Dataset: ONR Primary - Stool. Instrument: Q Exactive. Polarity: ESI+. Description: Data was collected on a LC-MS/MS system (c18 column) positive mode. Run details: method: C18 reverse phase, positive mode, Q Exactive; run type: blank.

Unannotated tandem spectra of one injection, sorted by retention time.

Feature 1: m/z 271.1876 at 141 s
idx|Peak m/z|Relative
1|62.947|2
2|73.965|2
3|164.045|2
4|210.921|3
5|248.983|3
6|254.248|13
7|271.188|100

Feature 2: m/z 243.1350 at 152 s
idx|Peak m/z|Relative
1|82.978|5
2|243.136|100

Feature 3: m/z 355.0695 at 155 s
idx|Peak m/z|Relative
1|61.011|7
2|73.047|36
3|75.026|7
4|79.021|9
5|91.057|100
6|93.037|9
7|95.016|17
8|117.073|8
9|131.089|9
10|268.977|10
11|285.009|51
12|286.009|5
13|303.019|6
14|355.070|32

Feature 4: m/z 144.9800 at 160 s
idx|Peak m/z|Relative
1|62.929|21
2|84.081|3
3|103.955|10
4|120.965|2
5|121.966|100
6|144.982|5

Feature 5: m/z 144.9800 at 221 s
idx|Peak m/z|Relative
1|62.929|23
2|84.081|6
3|98.096|2
4|103.956|9
5|120.965|6
6|121.966|100
7|144.982|5

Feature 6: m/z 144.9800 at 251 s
idx|Peak m/z|Relative
1|62.929|21
2|84.081|10
3|103.955|10
4|120.965|8
5|121.966|100
6|144.982|5

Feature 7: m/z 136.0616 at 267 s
idx|Peak m/z|Relative
1|135.055|5
2|136.021|14
3|136.062|100
4|136.087|6
5|136.112|4

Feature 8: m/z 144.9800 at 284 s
idx|Peak m/z|Relative
1|62.929|20
2|84.081|7
3|103.955|10
4|120.965|5
5|121.966|100
6|144.982|5

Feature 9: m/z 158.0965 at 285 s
idx|Peak m/z|Relative
1|59.938|2
2|76.990|2
3|102.091|21
4|117.960|6
5|135.970|3
6|158.097|100

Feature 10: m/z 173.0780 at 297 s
idx|Peak m/z|Relative
1|116.973|4
2|173.079|100

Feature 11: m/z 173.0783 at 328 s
idx|Peak m/z|Relative
1|59.049|2
2|111.010|2
3|132.081|2
4|173.079|100

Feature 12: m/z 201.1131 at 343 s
idx|Peak m/z|Relative
1|59.923|4
2|60.039|4
3|159.092|7
4|160.088|12
5|161.094|7
6|173.159|5
7|174.102|8
8|201.115|100

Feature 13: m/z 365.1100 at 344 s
idx|Peak m/z|Relative
1|59.915|4
2|94.031|5
3|185.042|33
4|203.052|100
5|365.105|93

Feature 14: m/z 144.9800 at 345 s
idx|Peak m/z|Relative
1|62.929|20
2|103.956|10
3|121.966|100
4|144.982|5

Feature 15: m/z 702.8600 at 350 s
idx|Peak m/z|Relative
1|90.977|53
2|158.964|57
3|226.952|100
4|294.939|5
5|362.926|12
6|430.913|2

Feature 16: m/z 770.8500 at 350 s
idx|Peak m/z|Relative
1|90.977|46
2|158.964|52
3|226.952|100
4|294.939|5
5|362.928|16
6|430.916|6

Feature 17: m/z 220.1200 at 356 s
idx|Peak m/z|Relative
1|72.937|10
2|90.948|7
3|113.964|18
4|131.974|3
5|133.953|3
6|137.923|4
7|138.959|36
8|155.933|17
9|155.974|4
10|156.969|100
11|174.980|4
12|179.985|8
13|201.132|3
14|220.121|3

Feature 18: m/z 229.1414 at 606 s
idx|Peak m/z|Relative
1|155.931|8
2|229.141|100

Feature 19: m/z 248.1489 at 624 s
idx|Peak m/z|Relative
1|98.096|25
2|124.087|25
3|230.138|100
4|248.148|42

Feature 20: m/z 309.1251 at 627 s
idx|Peak m/z|Relative
1|72.937|8
2|76.953|7
3|129.844|7
4|141.958|11
5|159.968|8
6|244.982|9
7|263.097|9
8|268.099|43
9|286.109|100

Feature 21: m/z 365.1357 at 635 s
idx|Peak m/z|Relative
1|54.903|4
2|185.041|41
3|203.052|100
4|365.138|27

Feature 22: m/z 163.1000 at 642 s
idx|Peak m/z|Relative
1|71.930|5
2|72.937|33
3|90.948|12
4|105.033|5
5|108.958|3
6|113.964|100
7|122.071|7
8|131.974|45
9|133.953|2
10|154.990|5
11|163.098|27

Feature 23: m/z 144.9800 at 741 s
idx|Peak m/z|Relative
1|62.929|21
2|84.081|8
3|103.955|8
4|120.965|5
5|121.966|100
6|144.982|4

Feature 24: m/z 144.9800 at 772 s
idx|Peak m/z|Relative
1|62.929|22
2|84.081|10
3|103.955|11
4|120.965|5
5|121.966|100
6|144.982|5

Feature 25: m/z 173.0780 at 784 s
idx|Peak m/z|Relative
1|56.928|2
2|59.050|4
3|173.079|100

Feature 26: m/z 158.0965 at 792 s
idx|Peak m/z|Relative
1|57.070|4
2|90.977|12
3|102.091|17
4|158.097|100

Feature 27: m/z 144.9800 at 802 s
idx|Peak m/z|Relative
1|62.929|21
2|103.956|10
3|121.966|100
4|144.982|6

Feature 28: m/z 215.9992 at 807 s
idx|Peak m/z|Relative
1|64.074|14
2|87.977|100
3|156.117|19

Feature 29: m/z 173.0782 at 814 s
idx|Peak m/z|Relative
1|59.049|3
2|72.044|2
3|101.930|1
4|118.065|2
5|122.054|1
6|132.081|2
7|144.915|2
8|173.078|100

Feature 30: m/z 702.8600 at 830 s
idx|Peak m/z|Relative
1|90.977|47
2|158.964|61
3|226.951|100
4|294.940|3
5|362.928|11

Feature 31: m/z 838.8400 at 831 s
idx|Peak m/z|Relative
1|51.984|2
2|55.995|2
3|58.980|2
4|90.977|47
5|104.880|3
6|142.172|2
7|158.964|61
8|226.951|100
9|362.926|14
10|430.911|5
11|494.436|3
12|599.835|3
13|736.340|3

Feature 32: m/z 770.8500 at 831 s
idx|Peak m/z|Relative
1|51.912|3
2|70.921|3
3|90.976|45
4|93.947|4
5|98.861|4
6|134.977|4
7|158.964|54
8|226.952|100
9|240.246|4
10|362.925|6

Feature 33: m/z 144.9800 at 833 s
idx|Peak m/z|Relative
1|62.929|22
2|103.955|10
3|121.966|100
4|144.982|6

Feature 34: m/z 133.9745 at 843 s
idx|Peak m/z|Relative
1|74.938|18
2|87.026|10
3|89.002|37
4|90.001|100
5|91.001|29
6|92.904|17
7|92.948|10
8|98.007|19
9|99.006|71
10|100.006|18
11|101.011|15
12|115.964|19
13|117.959|10
14|119.957|23

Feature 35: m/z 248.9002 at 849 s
idx|Peak m/z|Relative
1|75.062|3
2|84.960|7
3|86.097|3
4|98.096|29
5|138.896|3
6|192.912|4
7|200.101|3
8|210.922|4
9|230.139|100
10|231.143|18
